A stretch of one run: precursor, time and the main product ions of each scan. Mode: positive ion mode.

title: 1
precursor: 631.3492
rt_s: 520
ms2:
  154.124: 5
  176.103: 4
  183.133: 4
  187.159: 5
  206.086: 6
  227.162: 4
  242.137: 5
  258.177: 5
  265.216: 4
  267.273: 5
  279.233: 8
  285.260: 4
  299.116: 6
  305.229: 4
  349.206: 5
  359.248: 5
  371.107: 7
  375.236: 4
  378.198: 5
  401.340: 6
  495.445: 4
  511.394: 7
  511.431: 4
  512.426: 5
  593.513: 4
  615.458: 4
  629.467: 7
  631.352: 100

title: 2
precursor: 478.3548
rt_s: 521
ms2:
  97.063: 14
  107.083: 24
  109.064: 18
  149.063: 100
  163.076: 89
  165.133: 26
  175.144: 15
  179.138: 17
  181.068: 27
  181.084: 19
  181.120: 16
  209.077: 18
  212.171: 19
  217.191: 18
  223.063: 15
  231.176: 20
  236.089: 23
  251.047: 25
  252.049: 15
  281.247: 44
  282.249: 18
  285.175: 19
  295.262: 72
  307.221: 25
  393.342: 15
  435.424: 17
  463.326: 17
  478.356: 48

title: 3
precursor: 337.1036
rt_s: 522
ms2:
  95.087: 5
  97.069: 7
  98.103: 3
  105.069: 3
  122.110: 9
  123.081: 7
  123.120: 5
  137.098: 5
  169.036: 5
  175.147: 7
  179.060: 7
  180.033: 5
  219.204: 3
  239.240: 5
  241.154: 5
  242.983: 1
  258.950: 7
  277.140: 3
  293.224: 4
  321.317: 5
  333.658: 2
  335.173: 5
  335.219: 4
  335.311: 5
  337.104: 100

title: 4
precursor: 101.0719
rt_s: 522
ms2:
  100.077: 20
  100.113: 28
  101.069: 100

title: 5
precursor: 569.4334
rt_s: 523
ms2:
  81.033: 8
  101.096: 8
  115.076: 6
  115.111: 76
  116.115: 5
  117.091: 56
  173.153: 100
  174.155: 11
  175.133: 47
  185.134: 6
  191.164: 5
  214.155: 16
  231.195: 29
  232.200: 5
  233.175: 42
  243.179: 9
  249.208: 6
  251.186: 5
  272.198: 4
  289.236: 10
  291.215: 14
  307.250: 8
  347.281: 5
  349.258: 9
  365.295: 6
  371.243: 5
  407.303: 4
  552.498: 4

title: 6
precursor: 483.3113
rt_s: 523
ms2:
  95.084: 8
  97.060: 16
  109.104: 6
  113.096: 11
  141.089: 8
  155.112: 9
  169.100: 10
  175.132: 16
  231.154: 9
  251.082: 6
  264.193: 9
  274.922: 7
  277.213: 9
  293.184: 6
  297.137: 7
  308.334: 6
  353.083: 8
  406.361: 6
  414.237: 6
  421.206: 7
  427.182: 7
  443.344: 6
  450.423: 9
  481.202: 8
  481.249: 10
  481.373: 13
  481.398: 10
  483.311: 100

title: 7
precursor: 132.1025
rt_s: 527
ms2:
  86.099: 31
  132.104: 100

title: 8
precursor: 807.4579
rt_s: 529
ms2:
  87.044: 4
  121.104: 3
  125.096: 3
  131.029: 3
  135.078: 2
  171.122: 3
  175.109: 4
  247.121: 4
  270.293: 3
  277.145: 3
  283.112: 2
  333.158: 2
  339.131: 3
  360.193: 2
  371.257: 3
  375.290: 4
  419.317: 2
  687.513: 6
  688.515: 3
  689.515: 6
  706.514: 7
  706.566: 3
  707.513: 5
  804.598: 5
  805.544: 5
  805.578: 5
  805.661: 3
  807.449: 100

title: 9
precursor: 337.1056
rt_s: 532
ms2:
  123.042: 5
  123.083: 5
  143.106: 3
  153.129: 6
  158.122: 4
  159.018: 3
  163.147: 3
  169.083: 2
  170.162: 10
  195.171: 4
  249.111: 4
  250.111: 7
  263.163: 5
  275.126: 5
  277.141: 4
  277.188: 3
  279.121: 4
  279.165: 5
  289.139: 3
  301.164: 6
  303.298: 2
  308.898: 4
  321.322: 4
  322.327: 5
  331.894: 5
  335.179: 12
  335.249: 4
  337.110: 100

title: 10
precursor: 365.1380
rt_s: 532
ms2:
  97.067: 9
  99.084: 5
  125.072: 6
  150.024: 6
  150.139: 6
  151.011: 6
  166.982: 8
  167.177: 6
  187.156: 8
  197.044: 5
  197.071: 5
  197.149: 7
  204.153: 7
  223.132: 6
  235.131: 8
  237.183: 6
  243.097: 12
  249.186: 5
  251.034: 8
  253.149: 10
  284.292: 18
  289.215: 7
  347.190: 7
  363.141: 6
  363.205: 8
  363.236: 9
  363.261: 14
  365.139: 100

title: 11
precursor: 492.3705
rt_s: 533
ms2:
  75.047: 8
  83.049: 6
  97.068: 6
  105.034: 14
  111.084: 6
  127.116: 7
  135.082: 6
  143.104: 6
  149.058: 36
  149.096: 6
  150.064: 8
  163.077: 50
  164.082: 12
  175.117: 6
  193.118: 7
  211.128: 8
  237.156: 6
  245.195: 5
  253.114: 6
  295.265: 46
  296.271: 13
  309.280: 100
  310.292: 19
  311.293: 6
  315.282: 5
  350.175: 5
  475.343: 6
  489.387: 5

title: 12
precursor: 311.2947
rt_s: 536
ms2:
  95.088: 18
  97.068: 17
  135.119: 27
  137.060: 18
  137.138: 15
  139.112: 21
  139.151: 20
  155.073: 14
  161.094: 14
  163.158: 13
  177.134: 22
  177.159: 22
  193.075: 16
  205.186: 13
  242.216: 12
  247.245: 47
  248.248: 46
  265.244: 34
  265.265: 21
  266.261: 13
  267.128: 14
  271.284: 23
  293.218: 22
  309.133: 46
  309.168: 17
  309.330: 18
  309.368: 10
  311.298: 100

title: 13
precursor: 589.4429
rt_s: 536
ms2:
  99.079: 2
  101.097: 15
  115.078: 8
  115.112: 72
  116.117: 10
  117.091: 99
  118.094: 9
  135.100: 4
  159.137: 3
  173.115: 5
  173.154: 100
  174.157: 15
  175.133: 91
  176.137: 6
  177.143: 2
  231.162: 4
  231.196: 10
  232.200: 4
  233.175: 55
  234.176: 7
  235.180: 4
  291.217: 20
  309.228: 3
  349.262: 11
  367.270: 3
  425.308: 2
  587.416: 2

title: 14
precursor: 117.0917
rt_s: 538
ms2:
  111.235: 100

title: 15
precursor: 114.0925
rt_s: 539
ms2:
  96.089: 16
  114.092: 100

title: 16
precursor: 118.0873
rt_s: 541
ms2:
  106.923: 3
  118.087: 100

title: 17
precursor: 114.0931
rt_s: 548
ms2:
  114.054: 13
  114.092: 100

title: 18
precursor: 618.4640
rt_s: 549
ms2:
  99.081: 9
  115.075: 11
  115.112: 75
  117.091: 98
  173.154: 100
  174.160: 12
  175.133: 83
  176.136: 8
  231.194: 17
  233.175: 49
  246.922: 8
  267.943: 9
  285.949: 8
  287.948: 12
  290.928: 9
  291.219: 29
  329.957: 11
  331.955: 21
  349.256: 9
  351.963: 12
  393.973: 17
  413.978: 13
  415.974: 9
  455.988: 10
  475.995: 14
  477.994: 16
  540.010: 34
  558.015: 11

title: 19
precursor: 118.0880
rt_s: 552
ms2:
  100.115: 8
  118.087: 100

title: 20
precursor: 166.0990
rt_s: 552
ms2:
  124.036: 16
  124.091: 21
  148.091: 12
  166.098: 100

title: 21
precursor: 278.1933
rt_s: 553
ms2:
  105.069: 17
  111.086: 25
  115.078: 15
  117.071: 19
  127.079: 15
  145.103: 13
  151.067: 26
  159.083: 25
  166.084: 23
  167.076: 13
  183.100: 19
  196.062: 20
  221.152: 17
  233.137: 21
  250.049: 26
  261.134: 19
  278.191: 100

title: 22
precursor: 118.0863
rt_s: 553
ms2:
  99.080: 14
  118.087: 100

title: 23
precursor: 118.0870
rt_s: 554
ms2:
  118.088: 100
  118.126: 30

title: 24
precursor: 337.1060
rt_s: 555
ms2:
  93.071: 78
  99.059: 68
  109.056: 52
  113.059: 42
  125.094: 61
  149.135: 100
  151.092: 43
  151.144: 52
  166.073: 41
  169.096: 68
  181.081: 63
  191.183: 75
  193.089: 67
  219.094: 44
  219.211: 81
  230.141: 81
  246.106: 80
  254.250: 47
  277.148: 95
  279.034: 64
  281.103: 67
  292.081: 44
  296.286: 55
  308.112: 65
  319.114: 55
  321.331: 56
  335.184: 74
  335.220: 56

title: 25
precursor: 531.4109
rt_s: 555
ms2:
  101.060: 5
  105.002: 43
  111.088: 5
  119.082: 5
  123.012: 5
  125.132: 8
  127.073: 5
  167.176: 8
  169.198: 5
  191.180: 6
  219.170: 5
  243.158: 5
  254.240: 6
  262.256: 17
  273.191: 9
  281.268: 6
  291.198: 17
  299.143: 4
  308.223: 5
  312.229: 5
  328.290: 5
  345.208: 26
  354.224: 4
  403.370: 6
  516.478: 5
  529.259: 6
  529.430: 7
  531.414: 100

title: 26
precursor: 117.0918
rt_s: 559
ms2:
  116.105: 100
  116.120: 74

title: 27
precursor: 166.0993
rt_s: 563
ms2:
  123.086: 14
  137.081: 12
  144.123: 5
  166.099: 100

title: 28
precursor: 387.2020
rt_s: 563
ms2:
  99.051: 21
  107.088: 15
  123.118: 21
  132.102: 18
  155.109: 16
  171.116: 25
  175.111: 16
  179.105: 16
  182.949: 20
  183.066: 12
  184.110: 21
  219.204: 17
  225.046: 12
  247.180: 15
  277.214: 17
  283.156: 13
  291.203: 23
  299.064: 19
  313.111: 14
  315.173: 25
  351.218: 16
  367.362: 16
  369.280: 16
  371.182: 22
  385.188: 15
  385.265: 14
  385.302: 25
  387.205: 100

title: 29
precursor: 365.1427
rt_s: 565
ms2:
  101.055: 15
  109.067: 17
  113.059: 11
  124.088: 20
  139.153: 14
  151.097: 7
  163.115: 14
  165.095: 15
  177.083: 15
  185.066: 9
  195.174: 15
  196.100: 8
  197.083: 10
  219.130: 13
  237.107: 19
  247.163: 8
  249.152: 11
  251.048: 15
  267.240: 7
  305.240: 11
  313.114: 13
  320.296: 15
  329.125: 15
  329.153: 11
  331.144: 7
  349.222: 10
  362.226: 10
  365.141: 100

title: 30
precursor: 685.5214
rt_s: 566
ms2:
  101.098: 6
  115.078: 6
  115.112: 58
  116.116: 4
  117.092: 25
  159.136: 4
  173.154: 100
  174.158: 5
  175.134: 21
  176.138: 4
  185.136: 5
  191.164: 4
  231.195: 30
  233.178: 32
  234.181: 4
  249.210: 10
  250.202: 4
  251.185: 6
  270.221: 7
  289.239: 8
  291.218: 9
  347.279: 5
  349.260: 7
  365.289: 6
  405.319: 6
  407.300: 5
  423.334: 4
  683.531: 4

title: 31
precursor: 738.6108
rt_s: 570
ms2:
  97.044: 6
  97.068: 6
  113.135: 9
  116.117: 6
  126.147: 6
  175.132: 8
  183.214: 5
  227.202: 100
  228.203: 23
  229.203: 5
  249.206: 6
  253.123: 5
  255.238: 8
  267.113: 5
  271.215: 5
  277.180: 8
  281.241: 13
  282.257: 5
  297.277: 7
  299.193: 7
  338.218: 6
  481.368: 5
  559.292: 5
  735.350: 5
  735.446: 7
  736.473: 6
  736.649: 18
  738.613: 58

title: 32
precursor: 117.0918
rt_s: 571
ms2:
  116.065: 14
  116.083: 26
  116.107: 100
  117.118: 26

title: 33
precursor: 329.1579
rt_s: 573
ms2:
  133.105: 18
  141.124: 17
  185.150: 8
  229.104: 12
  235.198: 16
  269.171: 11
  275.197: 14
  283.155: 29
  295.150: 8
  313.189: 11
  327.171: 22
  329.159: 100

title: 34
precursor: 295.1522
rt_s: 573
ms2:
  165.086: 18
  181.086: 13
  195.174: 7
  217.162: 12
  235.131: 16
  236.896: 16
  238.114: 18
  249.227: 14
  256.270: 11
  258.159: 9
  276.865: 4
  277.185: 14
  291.850: 5
  293.171: 14
  295.150: 100

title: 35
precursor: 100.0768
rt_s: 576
ms2:
  99.924: 11
  100.078: 100
  100.117: 31

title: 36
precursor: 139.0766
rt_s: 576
ms2:
  138.052: 19
  138.103: 34
  139.077: 100
  139.104: 16

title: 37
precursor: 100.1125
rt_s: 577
ms2:
  84.091: 50
  100.112: 100

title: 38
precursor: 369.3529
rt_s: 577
ms2:
  83.082: 22
  93.071: 24
  99.043: 21
  123.112: 24
  157.161: 17
  162.130: 19
  165.129: 14
  181.085: 30
  181.123: 22
  193.143: 13
  213.141: 13
  215.180: 28
  225.112: 19
  235.178: 28
  247.237: 13
  256.129: 13
  257.225: 17
  267.003: 26
  273.251: 13
  288.146: 19
  299.066: 13
  301.282: 13
  333.249: 18
  336.201: 18
  350.311: 14
  355.069: 78
  367.298: 20
  369.355: 100

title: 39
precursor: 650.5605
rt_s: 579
ms2:
  89.063: 22
  100.112: 19
  115.072: 18
  115.109: 17
  121.104: 41
  137.134: 15
  139.144: 15
  161.135: 25
  177.095: 15
  191.100: 19
  195.140: 18
  199.178: 15
  227.201: 100
  228.203: 38
  242.217: 24
  247.128: 17
  253.230: 19
  281.249: 23
  283.922: 18
  284.264: 15
  291.206: 18
  301.155: 16
  305.196: 21
  321.237: 15
  322.242: 15
  591.572: 18
  647.423: 20
  650.557: 34

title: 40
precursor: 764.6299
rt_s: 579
ms2:
  95.054: 27
  99.046: 27
  155.182: 16
  171.109: 18
  173.155: 23
  175.121: 17
  175.145: 24
  177.134: 20
  183.169: 23
  191.173: 20
  204.131: 16
  208.215: 16
  223.066: 14
  225.186: 22
  231.195: 16
  233.166: 16
  237.231: 23
  253.213: 100
  254.232: 19
  281.256: 25
  285.226: 14
  291.220: 37
  293.194: 16
  294.250: 14
  367.281: 15
  371.221: 15
  461.287: 15
  764.626: 44

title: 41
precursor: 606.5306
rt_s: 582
ms2:
  109.105: 8
  115.965: 8
  121.100: 8
  171.104: 7
  179.004: 7
  179.181: 7
  185.089: 9
  199.170: 27
  205.188: 10
  208.098: 8
  217.150: 8
  219.217: 9
  227.201: 100
  228.205: 16
  231.946: 7
  255.232: 16
  267.161: 8
  281.254: 9
  284.241: 7
  334.194: 9
  345.302: 8
  359.272: 14
  421.315: 19
  550.310: 7
  559.224: 8
  589.548: 7
  603.485: 7
  606.528: 54

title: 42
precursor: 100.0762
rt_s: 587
ms2:
  100.077: 100
  100.115: 59

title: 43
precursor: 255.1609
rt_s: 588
ms2:
  107.088: 89
  132.877: 24
  165.089: 100
  192.183: 73
  197.152: 65
  201.122: 47
  239.183: 23

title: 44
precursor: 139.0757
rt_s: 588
ms2:
  97.063: 8
  107.046: 9
  115.963: 11
  139.077: 100

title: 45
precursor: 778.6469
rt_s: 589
ms2:
  125.098: 10
  173.157: 11
  189.137: 9
  241.256: 13
  249.229: 13
  253.219: 51
  253.258: 11
  267.236: 82
  268.232: 53
  270.250: 12
  270.976: 10
  273.253: 14
  281.248: 25
  282.253: 11
  291.206: 9
  295.260: 9
  300.068: 11
  339.268: 9
  355.058: 10
  369.376: 10
  415.266: 9
  451.384: 12
  512.404: 11
  524.277: 8
  689.447: 9
  729.533: 11
  761.630: 15
  778.645: 100

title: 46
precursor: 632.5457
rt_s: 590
ms2:
  83.084: 6
  107.084: 7
  133.084: 7
  189.092: 6
  209.185: 5
  225.189: 7
  233.178: 4
  234.173: 6
  241.227: 5
  253.218: 100
  254.221: 18
  255.224: 6
  281.239: 7
  282.259: 6
  291.124: 4
  324.251: 5
  345.314: 4
  353.248: 5
  373.110: 5
  373.297: 5
  425.322: 5
  448.335: 6
  487.428: 5
  507.350: 6
  552.477: 14
  571.499: 6
  629.495: 4
  632.544: 45

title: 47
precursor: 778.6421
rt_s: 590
ms2:
  103.040: 8
  115.079: 9
  137.106: 8
  145.098: 13
  165.092: 8
  169.054: 13
  171.141: 11
  207.109: 9
  215.164: 12
  226.052: 11
  233.172: 10
  241.217: 10
  243.223: 9
  253.214: 60
  254.231: 10
  256.243: 17
  267.231: 100
  268.232: 12
  271.268: 10
  283.265: 10
  285.008: 15
  289.230: 9
  301.268: 11
  579.420: 10
  594.437: 8
  775.545: 10
  776.625: 19
  778.651: 57

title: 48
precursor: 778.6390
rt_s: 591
ms2:
  97.064: 6
  99.078: 4
  109.099: 4
  112.125: 5
  115.110: 5
  173.159: 5
  175.129: 4
  195.140: 4
  221.141: 6
  230.137: 5
  241.104: 4
  247.116: 5
  253.217: 57
  254.215: 9
  255.229: 4
  267.232: 47
  268.239: 12
  269.232: 5
  271.254: 4
  281.248: 24
  305.141: 6
  445.139: 5
  447.383: 5
  470.359: 6
  488.358: 4
  503.102: 4
  776.604: 5
  778.640: 100

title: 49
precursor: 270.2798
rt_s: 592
ms2:
  84.064: 15
  95.082: 81
  147.119: 65
  151.073: 74
  171.085: 93
  191.110: 100
  192.111: 74
  233.158: 91
  233.191: 78
  235.140: 64
  243.172: 51
  248.987: 77
  251.165: 68
  253.188: 54

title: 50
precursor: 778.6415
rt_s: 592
ms2:
  89.061: 2
  109.102: 1
  117.094: 2
  155.106: 1
  157.123: 4
  177.119: 4
  186.162: 1
  191.179: 2
  192.187: 2
  205.196: 2
  223.201: 2
  224.058: 2
  225.186: 2
  233.176: 3
  243.229: 2
  251.181: 2
  253.216: 42
  254.223: 7
  267.233: 46
  268.228: 4
  281.249: 8
  282.259: 4
  311.255: 2
  355.063: 3
  434.259: 1
  761.619: 2
  776.636: 4
  778.640: 100

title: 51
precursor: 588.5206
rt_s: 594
ms2:
  112.125: 4
  167.109: 5
  173.154: 3
  185.155: 4
  186.162: 4
  187.078: 4
  191.179: 13
  219.207: 6
  239.196: 3
  240.125: 3
  253.215: 100
  254.219: 6
  265.283: 5
  267.234: 3
  281.244: 5
  282.247: 4
  283.257: 3
  306.121: 6
  343.202: 3
  403.298: 4
  418.251: 5
  474.311: 14
  475.310: 4
  530.370: 9
  558.026: 7
  586.053: 16
  586.451: 10
  588.522: 33

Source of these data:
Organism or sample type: Homo sapiens
Mass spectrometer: maXis
Preparation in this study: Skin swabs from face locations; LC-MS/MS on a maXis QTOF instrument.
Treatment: no cleanser (washout, water only)
Time: end of washout, week 4
Material: facial skin swab
Title: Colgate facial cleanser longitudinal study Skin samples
